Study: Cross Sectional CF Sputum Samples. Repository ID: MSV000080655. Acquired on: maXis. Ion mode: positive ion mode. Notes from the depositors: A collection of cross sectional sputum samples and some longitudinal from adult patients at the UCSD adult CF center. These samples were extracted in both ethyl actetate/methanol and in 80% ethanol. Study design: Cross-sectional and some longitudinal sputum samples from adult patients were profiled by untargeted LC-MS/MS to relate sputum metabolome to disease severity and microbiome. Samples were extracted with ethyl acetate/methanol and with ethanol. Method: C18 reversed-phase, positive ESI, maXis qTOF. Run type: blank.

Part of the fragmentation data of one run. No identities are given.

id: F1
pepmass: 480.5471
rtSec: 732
mz_values: [80.930, 90.959, 160.026, 164.114, 214.239, 227.219, 242.277, 254.320, 282.309, 284.293, 346.303, 355.137, 366.286, 480.547]
intensity_values: [14, 13, 10, 11, 12, 12, 16, 11, 12, 11, 10, 12, 11, 100]

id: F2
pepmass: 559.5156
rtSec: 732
mz_values: [134.990, 136.993, 158.951, 175.030, 206.881, 220.981, 233.197, 357.137, 389.148, 457.270, 467.177, 505.472, 557.495, 559.513]
intensity_values: [12, 12, 20, 15, 12, 16, 13, 12, 12, 12, 12, 13, 17, 100]

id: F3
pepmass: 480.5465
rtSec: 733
mz_values: [74.895, 80.929, 104.988, 216.027, 216.919, 235.117, 240.263, 248.865, 254.269, 277.288, 282.279, 401.726, 438.460, 480.546]
intensity_values: [7, 9, 7, 7, 10, 7, 9, 7, 8, 8, 9, 7, 7, 100]

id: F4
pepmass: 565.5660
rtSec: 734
mz_values: [158.008, 233.046, 254.275, 282.272, 282.313, 283.277, 284.286, 309.317, 310.139, 310.306, 327.333, 464.510, 471.324, 563.600]
intensity_values: [19, 31, 32, 56, 26, 24, 28, 74, 18, 100, 18, 19, 18, 20]

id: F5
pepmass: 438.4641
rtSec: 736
mz_values: [96.905, 100.054, 133.066, 173.858, 184.875, 201.181, 214.207, 256.235, 282.309, 298.305, 354.388, 371.161, 436.209, 438.460]
intensity_values: [13, 11, 11, 10, 9, 10, 18, 10, 10, 11, 10, 11, 10, 100]

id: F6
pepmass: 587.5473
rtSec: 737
mz_values: [90.957, 134.994, 148.017, 169.177, 176.056, 200.939, 217.033, 233.012, 384.819, 504.539, 519.422, 585.534, 585.605, 587.549]
intensity_values: [8, 8, 7, 7, 8, 11, 7, 9, 8, 7, 7, 12, 8, 100]

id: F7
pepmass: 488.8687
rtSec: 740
mz_values: [90.957, 134.990, 148.921, 150.998, 151.093, 166.992, 216.905, 226.945, 227.945, 296.170, 305.935, 347.221, 486.494, 487.315]
intensity_values: [100, 71, 67, 67, 71, 70, 70, 89, 75, 83, 68, 75, 64, 89]

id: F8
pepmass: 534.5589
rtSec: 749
mz_values: [50.960, 90.963, 141.072, 184.875, 213.118, 268.287, 281.287, 282.272, 283.275, 284.289, 299.302, 300.307, 532.560, 534.559]
intensity_values: [5, 5, 5, 7, 5, 5, 16, 100, 23, 9, 25, 7, 8, 9]

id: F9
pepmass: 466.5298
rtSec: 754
mz_values: [80.930, 134.990, 140.122, 144.127, 162.990, 170.177, 196.952, 216.916, 232.882, 233.009, 268.298, 365.338, 464.446, 466.534]
intensity_values: [15, 12, 12, 13, 14, 19, 15, 12, 12, 17, 16, 16, 15, 100]

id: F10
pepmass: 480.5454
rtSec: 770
mz_values: [82.925, 114.043, 132.049, 146.065, 175.024, 176.054, 211.039, 214.242, 216.918, 217.916, 226.938, 337.099, 462.463, 480.545]
intensity_values: [15, 15, 14, 13, 18, 15, 15, 13, 14, 13, 21, 21, 13, 100]

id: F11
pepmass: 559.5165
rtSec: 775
mz_values: [90.962, 128.940, 158.959, 162.036, 207.207, 210.044, 226.942, 233.013, 256.815, 269.241, 539.406, 549.001, 557.476, 559.516]
intensity_values: [6, 5, 5, 8, 5, 7, 10, 5, 5, 5, 5, 6, 5, 100]

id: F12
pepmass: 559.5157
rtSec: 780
mz_values: [98.018, 158.955, 216.916, 218.907, 226.944, 231.059, 254.038, 255.050, 285.286, 323.056, 324.820, 524.764, 557.569, 559.515]
intensity_values: [2, 3, 5, 2, 5, 2, 2, 2, 2, 2, 2, 2, 4, 100]

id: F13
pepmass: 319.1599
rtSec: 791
mz_values: [91.033, 124.076, 184.875, 211.088, 212.112, 213.105, 237.104, 238.103, 261.100, 266.844, 278.126, 279.153, 294.059, 319.162]
intensity_values: [7, 7, 8, 7, 7, 34, 15, 26, 7, 7, 9, 8, 6, 100]

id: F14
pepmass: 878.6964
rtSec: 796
mz_values: [104.089, 106.938, 184.061, 185.064, 216.907, 226.941, 239.222, 341.297, 603.537, 604.538, 605.542, 819.608, 876.670, 878.688]
intensity_values: [14, 13, 100, 15, 17, 37, 14, 14, 18, 17, 13, 13, 15, 22]

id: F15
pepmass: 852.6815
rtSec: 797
mz_values: [104.089, 124.985, 133.036, 184.063, 185.063, 226.942, 306.891, 446.956, 447.709, 450.662, 656.757, 667.591, 808.004, 852.683]
intensity_values: [7, 8, 7, 100, 18, 10, 8, 8, 8, 7, 8, 9, 15, 13]
